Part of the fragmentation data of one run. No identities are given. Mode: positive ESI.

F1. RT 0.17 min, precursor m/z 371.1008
Mz <- c(92.038, 92.043, 92.055, 92.062, 92.078, 92.081, 92.088, 92.106, 92.117, 143.033, 192.041, 192.061, 192.097, 192.131, 192.159, 192.176, 192.217, 262.752, 278.195, 307.678, 317.768, 334.081, 341.316, 341.381, 343.189, 348.895, 353.201, 355.069)
int <- c(9, 6, 11, 9, 5, 8, 14, 6, 11, 12, 6, 9, 9, 6, 8, 7, 9, 9, 5, 6, 5, 5, 5, 11, 7, 5, 5, 100)

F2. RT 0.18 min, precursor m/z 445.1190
Mz <- c(143.031, 168.170, 170.961, 192.031, 192.077, 192.093, 192.110, 192.140, 192.170, 192.189, 192.208, 192.230, 202.019, 250.264, 262.763, 283.143, 307.672, 341.013, 341.373, 341.423, 343.204, 343.916, 348.898, 358.224, 359.024, 383.833, 393.977, 429.088)
int <- c(11, 8, 7, 8, 12, 10, 19, 8, 13, 14, 9, 17, 6, 6, 12, 6, 8, 10, 6, 47, 8, 6, 8, 6, 6, 7, 6, 100)

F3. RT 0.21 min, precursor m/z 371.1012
Mz <- c(92.036, 92.043, 92.055, 92.068, 92.081, 92.087, 92.098, 92.103, 92.110, 92.122, 143.027, 173.063, 192.032, 192.055, 192.078, 192.101, 192.148, 192.174, 192.211, 192.237, 200.225, 262.767, 317.908, 341.315, 343.206, 348.923, 353.190, 355.069)
int <- c(7, 6, 11, 11, 12, 14, 5, 5, 8, 6, 9, 12, 7, 8, 8, 9, 7, 8, 11, 5, 4, 9, 5, 5, 9, 6, 16, 100)

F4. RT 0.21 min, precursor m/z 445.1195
Mz <- c(136.115, 143.036, 156.982, 191.771, 192.055, 192.073, 192.109, 192.138, 192.165, 192.187, 192.205, 192.230, 244.046, 262.763, 307.685, 317.709, 317.783, 341.018, 341.295, 341.354, 341.410, 343.201, 348.923, 359.027, 427.336, 429.087, 436.482)
int <- c(6, 16, 7, 14, 8, 9, 14, 10, 9, 9, 12, 12, 6, 14, 11, 7, 9, 9, 6, 6, 43, 14, 8, 8, 5, 100, 5)

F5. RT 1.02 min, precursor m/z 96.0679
Mz <- c(51.908, 53.897, 53.908, 53.913, 53.919, 53.924, 53.936, 53.947, 53.959, 53.966, 53.970, 67.016, 67.049, 68.049, 70.921, 78.996, 86.027, 86.052, 86.099, 92.059, 92.080, 92.086, 92.104, 92.111)
int <- c(7, 16, 12, 16, 11, 16, 15, 11, 8, 4, 5, 6, 5, 100, 6, 4, 4, 5, 5, 6, 8, 14, 12, 11)

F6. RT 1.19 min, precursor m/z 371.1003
Mz <- c(92.060, 92.080, 92.086, 92.092, 92.106, 92.111, 92.118, 92.128, 143.031, 168.177, 192.109, 192.129, 192.150, 192.180, 192.209, 192.225, 196.869, 262.774, 283.881, 307.678, 317.663, 317.728, 341.285, 341.340, 341.391, 343.215, 353.199, 355.069)
int <- c(9, 10, 13, 10, 12, 11, 5, 10, 6, 5, 9, 6, 7, 7, 7, 6, 6, 12, 6, 7, 7, 7, 8, 30, 5, 9, 6, 100)

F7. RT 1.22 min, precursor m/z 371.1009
Mz <- c(92.070, 92.077, 92.095, 92.111, 143.026, 170.972, 173.060, 192.127, 192.162, 192.218, 192.236, 262.761, 317.754, 317.963, 341.340, 343.199, 348.924, 353.184, 355.069)
int <- c(5, 5, 13, 12, 9, 4, 10, 11, 6, 9, 7, 6, 4, 5, 31, 11, 5, 19, 100)

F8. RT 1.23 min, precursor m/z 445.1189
Mz <- c(143.020, 168.151, 173.056, 188.168, 192.099, 192.118, 192.137, 192.158, 192.191, 192.220, 192.236, 262.758, 317.687, 317.742, 317.872, 318.022, 341.022, 341.353, 341.390, 341.422, 343.105, 343.192, 348.915, 353.171, 359.033, 364.889, 428.996, 429.088)
int <- c(12, 5, 15, 6, 10, 14, 11, 13, 12, 9, 12, 14, 13, 10, 6, 6, 11, 45, 11, 9, 6, 17, 12, 22, 9, 7, 7, 100)

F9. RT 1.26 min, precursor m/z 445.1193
Mz <- c(143.032, 156.979, 168.179, 170.970, 173.067, 192.113, 192.134, 192.174, 192.205, 192.236, 211.072, 262.745, 262.771, 279.168, 283.885, 301.012, 317.714, 317.774, 317.891, 341.018, 341.290, 341.387, 343.211, 343.271, 353.193, 359.026, 383.780, 429.087)
int <- c(12, 7, 6, 5, 5, 6, 11, 9, 11, 9, 6, 6, 14, 6, 5, 7, 7, 8, 6, 10, 7, 42, 11, 7, 6, 11, 6, 100)

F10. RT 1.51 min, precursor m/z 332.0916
Mz <- c(92.092, 92.101, 92.113, 143.041, 191.778, 192.113, 192.136, 192.171, 192.214, 192.245, 262.764, 307.697, 314.080, 317.929)
int <- c(6, 8, 7, 7, 7, 4, 6, 5, 6, 6, 5, 4, 100, 4)

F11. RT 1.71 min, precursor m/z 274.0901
Mz <- c(92.068, 92.079, 92.083, 92.092, 92.097, 92.104, 92.121, 92.127, 143.031, 168.157, 173.068, 192.086, 192.112, 192.133, 192.161, 192.192, 192.221, 256.081, 262.756)
int <- c(11, 28, 12, 15, 17, 11, 14, 16, 16, 10, 22, 12, 11, 12, 21, 10, 12, 100, 14)

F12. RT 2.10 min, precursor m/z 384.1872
Mz <- c(138.979, 143.029, 170.973, 192.029, 192.046, 192.068, 192.103, 192.147, 192.175, 192.204, 192.217, 192.240, 225.098, 238.177, 262.754, 283.293, 307.670, 308.024, 317.760, 341.269, 341.329, 341.379, 341.424, 343.190, 348.924, 353.199, 366.132, 366.176)
int <- c(6, 12, 5, 6, 11, 11, 11, 12, 8, 9, 11, 6, 7, 4, 11, 7, 9, 5, 7, 7, 7, 37, 7, 12, 6, 9, 5, 100)

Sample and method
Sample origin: Homo sapiens
Instrument: LTQ Orbitrap
Sample: treatment: bilberry (Vaccinium myrtillus) supplement; material: urine; method: positive ionization, DDA, LTQ Orbitrap; time: 360 min
Dataset: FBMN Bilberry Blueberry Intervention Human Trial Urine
